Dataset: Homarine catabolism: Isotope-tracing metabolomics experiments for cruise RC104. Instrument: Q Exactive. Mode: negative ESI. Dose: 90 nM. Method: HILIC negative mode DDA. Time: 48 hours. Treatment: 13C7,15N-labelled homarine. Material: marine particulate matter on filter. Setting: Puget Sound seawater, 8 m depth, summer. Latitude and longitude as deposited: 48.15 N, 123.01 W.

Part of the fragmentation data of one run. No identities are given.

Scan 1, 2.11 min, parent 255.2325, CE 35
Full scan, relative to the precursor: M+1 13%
255.2328   100
125.0597   1
153.0547   1

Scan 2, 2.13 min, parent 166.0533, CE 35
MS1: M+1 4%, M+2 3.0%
166.0534   100
79.9561   49
80.9639   4

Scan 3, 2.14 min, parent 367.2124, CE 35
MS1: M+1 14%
367.2125   100
115.0389   33
59.0126   17
135.0805   17
145.0495   15
167.1069   14
83.0490   14
195.1021   13
95.0490   12
69.0333   9
73.0282   8
97.0646   8
71.0126   7
349.2022   7
155.0704   7
85.0283   6
123.0439   6
109.0648   5
153.0909   5
215.1432   5
218.8745   4
71.0489   4
121.0647   4
97.0281   4
106.0411   4
309.1707   4
127.0753   4
111.0803   4
113.0595   3
147.1171   3
111.0439   3
57.0333   3
87.0438   3
99.0438   3
177.1277   3
81.0332   3

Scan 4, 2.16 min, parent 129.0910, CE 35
129.0910   100
65.0132   6
58.9171   4
83.0490   4

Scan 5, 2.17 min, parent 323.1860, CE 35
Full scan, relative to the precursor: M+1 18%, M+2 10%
323.1864   100
85.0283   73
179.1068   21
57.0333   19
287.1652   19
216.9560   18
97.0647   16
59.0126   14
69.0334   13
305.2119   12
243.1750   11
305.1756   10
97.0281   8
83.0488   8
203.1431   8
71.0126   8
84.0203   8
95.0490   8
127.0754   8
163.1120   7
109.0646   7
107.0489   7
71.0490   7
139.0755   6
221.1179   6
125.0598   6
135.0804   5
109.0282   5
167.1065   5
149.0958   5
96.9589   5
115.0386   5
85.0644   5
107.0853   4
111.0438   4
261.1492   4

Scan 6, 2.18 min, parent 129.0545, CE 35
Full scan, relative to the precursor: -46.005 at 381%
129.0548   100
65.0133   52
81.9051   39
57.9203   38
127.0792   37

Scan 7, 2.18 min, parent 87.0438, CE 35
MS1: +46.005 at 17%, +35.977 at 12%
87.0439   100
65.9288   3
65.9564   3

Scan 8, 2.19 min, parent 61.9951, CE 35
61.9871   100
61.9952   58
60.9919   1

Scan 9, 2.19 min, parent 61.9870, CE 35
61.9871   100
61.9952   61
60.9919   1

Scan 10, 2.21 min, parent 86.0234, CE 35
86.0235   100
81.0970   8
57.8914   7
78.8731   6

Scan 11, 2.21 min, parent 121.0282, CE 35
121.0284   100
93.0333   6
65.9973   4
108.0202   2
94.9918   1
117.9249   1
65.9256   1
51.8981   1

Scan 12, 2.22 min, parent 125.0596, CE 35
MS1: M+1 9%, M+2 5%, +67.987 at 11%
125.0597   100
65.9973   22
97.0283   15
69.0334   15
97.0646   14
75.9775   13
52.9752   12
53.0079   11
101.1078   11

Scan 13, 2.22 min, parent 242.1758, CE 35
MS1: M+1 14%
242.1758   100
225.1491   24
181.1590   23
224.1649   6
218.9759   3
79.9562   2
198.1858   2
222.0970   1

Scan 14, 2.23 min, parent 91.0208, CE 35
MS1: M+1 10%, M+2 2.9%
74.9895   100
91.0208   53
75.9610   14
59.9661   13
50.0024   11

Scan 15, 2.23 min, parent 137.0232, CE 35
93.0333   100
137.0235   32
108.0204   11
65.9973   5

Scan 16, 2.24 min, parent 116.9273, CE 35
116.9274   100
99.9246   19

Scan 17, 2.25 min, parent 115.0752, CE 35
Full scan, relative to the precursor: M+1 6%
115.0752   100
97.9301   4
78.9518   1
71.0489   1
78.9589   1
78.9391   1

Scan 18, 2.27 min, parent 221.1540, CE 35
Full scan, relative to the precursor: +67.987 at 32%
221.1542   100
219.1015   2
207.1388   1
177.0912   1
177.1275   1
96.9587   1
164.0830   1
80.9638   1
149.0601   1
79.9561   1
59.0127   1
99.0435   1
128.0417   1
151.0623   1
121.0284   1
189.1426   1
55.8998   1
127.0754   1

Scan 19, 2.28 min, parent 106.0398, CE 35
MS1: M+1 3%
106.0398   100
65.0133   15
64.0180   10

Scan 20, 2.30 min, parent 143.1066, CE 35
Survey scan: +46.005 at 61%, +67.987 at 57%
99.9246   100
143.1069   68
76.9901   9
97.0646   5
72.9915   4

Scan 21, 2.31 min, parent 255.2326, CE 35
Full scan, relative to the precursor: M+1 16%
255.2327   100
125.0596   1

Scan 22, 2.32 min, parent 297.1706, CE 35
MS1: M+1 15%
297.1707   100
85.0283   23
141.0912   22
153.0913   14
169.0862   14
129.0547   11
216.0123   6
83.0490   6
59.0126   5
183.0117   5
57.0334   5
261.1501   5
125.0961   4
113.0599   4
209.1181   4
217.1597   4
109.0648   4
279.1603   4
97.0283   3
97.0647   3
69.0334   3
111.0441   3
135.0803   3
123.0804   3
71.0126   2
84.0204   2
163.1120   2
85.0646   2
125.0598   2
165.1277   2
93.0334   2
95.0490   2
81.0334   2
181.1227   2
71.0490   2
127.0751   2

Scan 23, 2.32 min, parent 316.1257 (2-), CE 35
316.1254   100
209.0121   37
79.9561   25
80.9640   22
397.0808   19
74.0235   12
286.1774   11
187.1080   9
122.9745   7
129.1022   7
215.8146   7
130.0863   5
164.9857   5
97.0284   5
143.1183   4
211.1449   4
242.1869   4
254.1870   4
182.9961   4
225.0071   4
152.9852   4
136.9902   3
59.0126   3
203.0820   3
104.0340   3
272.1769   3
94.9794   2
299.0436   2
305.0329   2
71.0125   2
398.0848   2
134.9746   2
125.0958   2
270.1015   2
116.0705   2
188.9854   2

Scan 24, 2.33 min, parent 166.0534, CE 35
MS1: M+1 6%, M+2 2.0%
166.0534   100
79.9561   48
80.9639   4

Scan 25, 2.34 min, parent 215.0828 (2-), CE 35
79.9561   100
96.9589   69
215.0833   35
125.0961   26
66.9649   24
149.1155   19
171.1495   19
95.9510   17
116.0706   13
147.0999   11
65.9570   11
187.0969   10
171.1020   7
93.0526   5
143.9996   5

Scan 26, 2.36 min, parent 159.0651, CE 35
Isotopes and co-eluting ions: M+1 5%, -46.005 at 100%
83.0490   100
81.0333   21
78.9176   4

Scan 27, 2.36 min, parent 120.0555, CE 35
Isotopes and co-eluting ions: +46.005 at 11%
120.0556   100
65.0132   4
92.0493   3
79.0289   3
68.9545   3
72.0371   2
61.9868   2
79.9562   2
53.9591   2
59.9446   2

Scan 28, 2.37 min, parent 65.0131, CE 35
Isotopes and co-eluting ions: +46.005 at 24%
65.0133   100
64.0055   2
64.9691   1
65.0384   1
63.9612   1

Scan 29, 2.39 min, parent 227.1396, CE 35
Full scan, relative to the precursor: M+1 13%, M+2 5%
227.1397   100
114.0549   67
82.0650   12
165.0913   5
183.1020   5
112.0756   5
59.0126   5
96.9589   5
57.0334   4
85.0283   4
96.0443   3
84.0806   3
183.1496   3
66.0336   3

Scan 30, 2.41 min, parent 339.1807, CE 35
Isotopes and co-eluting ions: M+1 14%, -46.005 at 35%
339.1812   100
135.0805   56
69.0333   52
83.0490   38
59.0126   38
95.0490   30
155.0702   24
123.0804   23
153.0912   22
97.0647   21
303.1597   20
106.0412   19
85.0283   19
123.0440   18
101.0232   18
165.0911   18
109.0646   17
121.0648   14
167.0704   14
139.0754   13
71.0490   12
183.0115   12
193.0864   11
127.0752   11
115.0389   11
72.9918   11
111.0440   11
57.0334   11
321.1715   10
71.0125   10
277.1443   10
113.0596   9
147.0806   8
61.9871   8
189.1281   8
87.0439   8

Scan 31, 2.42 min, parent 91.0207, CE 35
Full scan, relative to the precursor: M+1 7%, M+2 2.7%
74.9895   100
91.0208   32
59.9660   12
75.9610   9
50.0024   6

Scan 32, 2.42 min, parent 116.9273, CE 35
116.9274   100
99.9246   19

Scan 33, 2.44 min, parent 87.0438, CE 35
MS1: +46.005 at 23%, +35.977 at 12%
87.0439   100
86.9542   10
87.0074   6
87.0023   4

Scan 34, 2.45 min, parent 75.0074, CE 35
59.9661   100
75.0076   53

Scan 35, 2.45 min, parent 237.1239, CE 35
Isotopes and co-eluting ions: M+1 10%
237.1242   100
193.1338   6
150.1277   1
193.1241   1
226.1375   1
194.1971   1
103.9351   1
101.1226   1
199.9851   1

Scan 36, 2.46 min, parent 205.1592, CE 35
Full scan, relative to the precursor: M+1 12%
205.1592   100
56.9946   4
166.0536   4
59.9840   1
189.1277   1
79.9560   1

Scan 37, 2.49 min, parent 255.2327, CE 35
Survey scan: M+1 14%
255.2328   100
167.0317   3
216.9107   1

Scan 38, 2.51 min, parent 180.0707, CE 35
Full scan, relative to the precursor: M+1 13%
83.0490   100
81.0333   28
74.9926   24
79.9561   13
140.9646   13
156.9202   6
116.0705   4
84.0523   4

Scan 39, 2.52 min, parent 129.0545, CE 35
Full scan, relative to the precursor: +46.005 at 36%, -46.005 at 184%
65.0132   100
129.0545   57

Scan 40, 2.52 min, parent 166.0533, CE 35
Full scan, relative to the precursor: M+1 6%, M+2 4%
166.0535   100
79.9561   46
80.9639   4
